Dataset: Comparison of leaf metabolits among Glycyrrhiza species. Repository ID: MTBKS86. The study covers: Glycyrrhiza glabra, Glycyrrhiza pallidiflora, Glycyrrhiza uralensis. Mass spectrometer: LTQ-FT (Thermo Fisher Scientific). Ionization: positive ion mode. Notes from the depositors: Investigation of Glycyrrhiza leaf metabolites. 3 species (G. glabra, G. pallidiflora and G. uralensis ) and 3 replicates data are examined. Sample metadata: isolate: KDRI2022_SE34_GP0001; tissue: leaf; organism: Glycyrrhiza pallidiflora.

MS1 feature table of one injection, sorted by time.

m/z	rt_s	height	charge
271.188	1310	2.5e4	-
351.105	1310	2.4e4	-
1005.273	1310	1.9e4	-
924.294	1313	4.0e4	1
896.262	1315	6.5e4	1
623.159	1315	3.7e4	1
289.578	1315	3.6e4	2
370.592	1315	3.0e4	-
601.108	1315	2.2e4	1
487.089	1315	2.0e4	-
901.218	1316	7.3e4	1
289.569	1316	6.7e4	2
598.124	1316	4.7e4	2
1179.275	1316	4.5e4	1
318.119	1316	4.3e4	-
459.095	1316	2.1e4	2
289.575	1318	4.8e4	2
403.196	1318	3.1e4	-
289.573	1318	2.7e4	2
859.216	1318	2.1e4	1
374.108	1319	3.1e4	-
943.288	1319	2.8e4	1
957.208	1320	6.4e4	1
952.252	1320	4.2e4	1
403.196	1320	2.3e4	-
348.166	1320	2.2e4	-
679.149	1320	2.0e4	-
388.130	1322	2.7e4	-
389.217	1323	2.4e4	-
484.182	1325	2.9e4	-
382.167	1325	2.4e4	-
424.250	1325	2.0e4	-
785.285	1326	4.3e4	1
780.330	1326	3.2e4	1
801.250	1326	3.2e4	-
424.242	1326	3.1e4	1
467.155	1326	2.7e4	-
429.197	1326	2.6e4	-
373.183	1326	2.0e4	-
387.116	1328	4.9e4	1
347.134	1328	3.0e4	-
382.161	1328	2.9e4	-
365.144	1328	1.9e4	-
613.177	1329	5.6e4	1
727.174	1329	3.2e4	1
387.122	1329	2.6e4	-
480.208	1329	2.6e4	-
308.001	1331	6.1e4	-
485.163	1331	2.4e4	-
380.023	1333	1.8e4	-
235.180	1335	1.0e5	-
480.208	1335	3.8e4	-
304.139	1335	3.0e4	-
376.055	1335	2.6e4	2
368.228	1336	4.2e4	-
357.082	1336	4.2e4	1
965.357	1336	3.3e4	1
573.252	1336	2.2e4	-
735.139	1338	1.0e5	1
308.001	1338	6.1e4	-
379.054	1338	2.5e4	1
735.103	1338	2.4e4	1
554.093	1338	2.2e4	2
721.195	1338	1.8e4	-
751.104	1338	1.8e4	-
380.032	1339	6.9e4	-
730.184	1339	6.9e4	1
729.258	1339	3.5e4	1
373.174	1339	2.2e4	-
374.099	1339	1.8e4	-
377.042	1341	4.7e4	1
433.134	1341	1.8e4	-
883.210	1342	4.2e4	1
797.176	1342	3.2e4	1
271.188	1342	2.6e4	-
407.074	1342	2.3e4	-
317.121	1344	3.5e4	-
356.191	1344	2.5e4	-
717.222	1346	2.1e4	-
855.236	1346	2.0e4	-
403.157	1347	3.2e4	-
361.147	1348	9.8e4	1
1155.278	1348	6.5e4	1
339.165	1348	4.7e4	-
356.192	1348	4.6e4	-
271.188	1348	2.8e4	-
398.202	1350	3.8e4	-
361.138	1350	1.9e4	-
312.165	1351	3.7e4	-
673.196	1351	2.4e4	-
317.121	1353	5.6e4	1
308.001	1357	4.5e4	-
387.092	1359	5.2e4	-
467.119	1359	2.7e4	-
409.074	1361	4.2e4	-
627.156	1361	3.2e4	-
404.119	1361	2.3e4	-
403.158	1366	4.1e4	1
426.597	1366	2.8e4	-
570.312	1366	2.2e4	-
377.042	1368	4.4e4	-
374.108	1368	3.4e4	-
235.181	1370	1.0e5	-
409.074	1372	4.7e4	1
309.999	1372	3.1e4	-
379.064	1372	2.2e4	-
387.092	1375	5.0e4	1
453.187	1375	3.9e4	-
795.182	1375	3.7e4	-
795.154	1375	3.7e4	-
271.188	1375	2.8e4	-
1181.283	1375	2.5e4	1
599.127	1375	2.2e4	2
405.211	1377	7.5e4	1
422.238	1377	3.9e4	1
386.597	1377	2.8e4	2
387.109	1377	2.1e4	-
386.608	1377	2.0e4	2
427.194	1379	8.2e4	1
813.281	1379	2.1e4	-
743.204	1379	1.9e4	-
380.032	1382	6.5e4	-
398.202	1382	4.0e4	-
727.174	1382	2.3e4	1
649.138	1385	2.7e4	1
627.130	1385	2.2e4	1
417.103	1386	1.8e4	-
579.161	1388	2.3e4	1
311.995	1388	2.0e4	-
317.121	1388	2.0e4	-
765.186	1388	1.8e4	-
309.999	1389	4.5e4	-
579.141	1389	3.6e4	1
579.127	1391	5.2e4	1
350.093	1391	3.1e4	-
702.261	1391	2.7e4	-
381.116	1392	3.9e4	-
707.216	1392	3.1e4	1
411.060	1392	1.8e4	-
308.001	1394	5.6e4	-
376.160	1394	4.5e4	-
922.278	1394	3.5e4	1
691.156	1394	2.5e4	-
346.081	1394	2.0e4	-
386.160	1394	1.9e4	-
235.181	1395	9.3e4	-
430.171	1395	2.2e4	-
935.382	1395	2.1e4	1
395.131	1397	2.5e4	-
670.235	1398	6.4e4	1
675.191	1398	6.1e4	1
344.126	1398	5.8e4	1
349.081	1399	6.0e4	1
349.086	1399	4.3e4	-
390.176	1399	2.0e4	-
716.276	1399	1.9e4	-
730.220	1399	1.9e4	-
395.131	1401	4.7e4	-
456.244	1401	4.0e4	1
271.188	1401	2.1e4	1
945.265	1402	2.6e4	1
469.354	1402	2.0e4	-
461.200	1404	5.2e4	1
349.183	1404	2.5e4	-
940.310	1404	2.2e4	1
439.218	1406	4.6e4	1
440.212	1406	3.6e4	-
311.995	1406	2.0e4	-
396.187	1406	1.8e4	-
597.158	1408	8.1e4	1
619.138	1408	3.3e4	1
619.154	1408	3.0e4	1
829.218	1408	3.0e4	-
528.121	1410	4.5e4	2
439.158	1410	4.4e4	-
423.186	1410	4.2e4	-
1005.250	1410	3.9e4	1
597.194	1410	3.4e4	1
446.171	1410	2.9e4	-
387.092	1410	2.8e4	-
271.060	1410	2.0e4	-
598.176	1410	1.9e4	-
380.032	1411	7.8e4	1
456.119	1411	3.3e4	-
663.639	1411	2.3e4	-
380.022	1411	2.2e4	-
879.167	1411	2.0e4	-
445.175	1411	1.9e4	-
409.074	1413	6.6e4	1
445.164	1413	3.1e4	-
307.103	1413	3.0e4	-
445.155	1413	3.0e4	-
528.102	1413	2.6e4	2
386.160	1413	2.5e4	-
795.160	1413	2.4e4	-
443.095	1413	1.8e4	-
611.161	1415	7.7e4	1
434.137	1415	7.2e4	-
335.060	1415	3.7e4	2
371.168	1415	2.8e4	-
405.176	1415	2.3e4	-
440.200	1415	2.0e4	-
423.076	1417	2.8e4	-
235.181	1418	9.0e4	-
309.998	1418	6.3e4	1
216.564	1418	3.1e4	-
307.994	1418	2.0e4	-
433.129	1420	7.7e4	-
455.102	1420	6.5e4	1
663.137	1420	3.5e4	1
216.563	1420	3.1e4	-
681.135	1420	2.2e4	-
271.060	1420	2.0e4	-
216.567	1420	1.9e4	-
380.032	1422	6.7e4	1
889.197	1422	6.2e4	1
669.113	1422	3.2e4	-
216.565	1422	2.9e4	-
406.207	1423	3.6e4	-
433.594	1423	2.8e4	2
433.608	1423	2.2e4	2
433.603	1423	1.8e4	2
235.181	1425	9.1e4	-
411.163	1425	5.4e4	-
404.119	1425	5.0e4	-
373.104	1425	3.8e4	-
387.092	1425	3.6e4	-
440.087	1425	3.0e4	-
884.241	1425	2.5e4	1
443.095	1425	2.5e4	-
521.113	1425	2.4e4	-
1156.281	1429	8.2e4	1
379.063	1429	3.6e4	-
441.215	1429	1.9e4	-
411.163	1431	6.2e4	-
406.207	1431	5.4e4	1
377.042	1431	5.0e4	-
376.035	1431	4.2e4	-
403.157	1431	2.6e4	-
379.064	1433	5.3e4	-
779.187	1433	3.7e4	-
378.600	1433	3.3e4	-
398.202	1433	3.0e4	-
378.610	1433	2.5e4	-
779.161	1433	2.4e4	1
378.607	1433	2.3e4	-
423.186	1435	9.1e4	-
565.156	1435	7.4e4	1
405.176	1435	4.6e4	1
445.155	1435	4.4e4	1
440.200	1435	3.8e4	-
445.163	1435	3.6e4	-
307.103	1435	3.0e4	-
357.082	1435	2.5e4	-
611.161	1438	6.9e4	1
583.143	1438	5.6e4	1
379.039	1438	3.7e4	-
538.196	1438	2.7e4	-
292.089	1438	2.7e4	-
439.085	1438	2.6e4	-
633.143	1438	2.4e4	-
713.266	1438	2.1e4	-
291.583	1438	1.8e4	-
434.129	1438	1.8e4	-
961.223	1438	1.8e4	-
605.148	1440	9.9e4	1
605.124	1440	2.0e4	1
1155.245	1442	2.0e4	1
1155.190	1442	1.9e4	-
1172.304	1444	3.3e4	1
379.039	1444	2.7e4	-
702.298	1444	2.0e4	-
707.253	1444	2.0e4	-
411.126	1444	1.9e4	-
291.134	1446	3.8e4	-
291.084	1448	7.3e4	-
647.161	1448	5.4e4	-
351.086	1448	2.5e4	2
455.099	1450	3.7e4	2
600.139	1450	3.0e4	2
271.188	1452	2.8e4	-
373.183	1453	2.7e4	-
713.156	1455	7.2e4	1
380.032	1455	6.0e4	-
619.202	1456	6.0e4	1
409.111	1456	5.1e4	1
735.139	1456	3.9e4	1
765.186	1456	3.3e4	-
404.155	1456	3.3e4	-
760.230	1456	1.9e4	-
329.123	1457	3.5e4	-
679.260	1457	2.4e4	-
730.184	1457	2.1e4	-
331.102	1457	2.0e4	-
707.180	1459	4.6e4	1
867.199	1459	4.0e4	1
679.221	1459	2.8e4	1
702.225	1459	2.7e4	-
346.150	1461	7.8e4	1
767.238	1461	3.2e4	1
867.165	1461	3.1e4	1
351.097	1461	2.5e4	-
657.239	1461	2.4e4	-
937.398	1461	2.0e4	-
734.324	1461	2.0e4	-
411.151	1462	3.4e4	-
739.279	1462	2.3e4	-
406.196	1462	2.1e4	-
331.103	1464	4.6e4	-
459.223	1466	5.3e4	-
351.106	1466	5.0e4	-
495.244	1466	4.0e4	-
374.108	1467	6.2e4	1
517.226	1467	3.9e4	-
379.039	1467	3.2e4	-
475.179	1469	8.1e4	1
369.152	1469	2.1e4	-
378.598	1471	3.5e4	-
469.171	1471	3.0e4	1
781.218	1471	3.0e4	-
776.262	1471	2.7e4	-
418.599	1471	2.3e4	-
420.175	1473	5.4e4	1
822.340	1473	4.5e4	-
827.296	1473	4.0e4	1
378.606	1473	3.6e4	2
420.182	1473	2.8e4	-
389.601	1473	1.9e4	-
378.600	1475	6.8e4	-
779.186	1475	6.6e4	1
779.161	1475	5.5e4	1
308.002	1475	4.6e4	-
418.600	1475	4.6e4	-
378.610	1475	3.8e4	2
425.130	1475	3.1e4	-
1181.354	1475	2.9e4	-
599.163	1475	2.4e4	-
378.615	1475	2.3e4	-
456.244	1475	2.2e4	-
776.193	1475	2.1e4	-
252.401	1475	1.9e4	-
380.032	1477	6.0e4	-
697.198	1477	5.8e4	1
374.145	1477	5.5e4	-
461.200	1477	4.0e4	-
412.218	1479	3.2e4	-
417.173	1481	2.2e4	-
379.100	1483	7.6e4	1
388.124	1483	2.3e4	-
374.135	1483	2.0e4	-
374.145	1485	9.9e4	-
633.143	1485	8.8e4	-
611.136	1485	3.0e4	-
593.166	1485	2.7e4	-
641.172	1486	4.3e4	-
595.166	1486	3.6e4	1
613.177	1486	2.0e4	-
787.189	1488	7.2e4	1
787.215	1488	4.0e4	-
654.297	1488	3.8e4	-
407.210	1488	2.3e4	-
659.253	1490	3.6e4	1
810.216	1490	2.5e4	-
433.605	1490	2.1e4	-
406.244	1490	1.9e4	-
379.039	1492	2.6e4	-
236.184	1492	2.1e4	-
389.181	1492	1.9e4	-
1443.340	1497	2.1e4	1
579.150	1499	8.9e4	1
578.227	1499	7.4e4	1
589.153	1501	5.9e4	-
271.188	1501	2.9e4	-
329.157	1501	2.4e4	-
567.171	1503	8.7e4	1
809.212	1503	8.0e4	1
733.206	1503	2.3e4	-
393.604	1504	3.0e4	-
408.154	1504	2.8e4	-
607.179	1504	2.5e4	-
809.169	1504	1.9e4	1
433.605	1504	1.8e4	-
227.127	1506	8.4e4	1
787.215	1506	7.6e4	1
205.578	1506	4.3e4	-
1197.384	1506	3.8e4	1
338.181	1506	3.4e4	-
255.094	1506	2.0e4	-
343.136	1508	3.9e4	-
473.133	1508	2.1e4	-
406.213	1509	9.7e4	1
203.101	1509	3.4e4	-
399.669	1509	2.4e4	-
311.995	1509	2.0e4	-
399.665	1509	1.9e4	-
977.328	1509	1.9e4	-
645.336	1509	1.8e4	-
408.154	1510	8.1e4	2
602.241	1510	7.3e4	2
596.159	1510	5.4e4	-
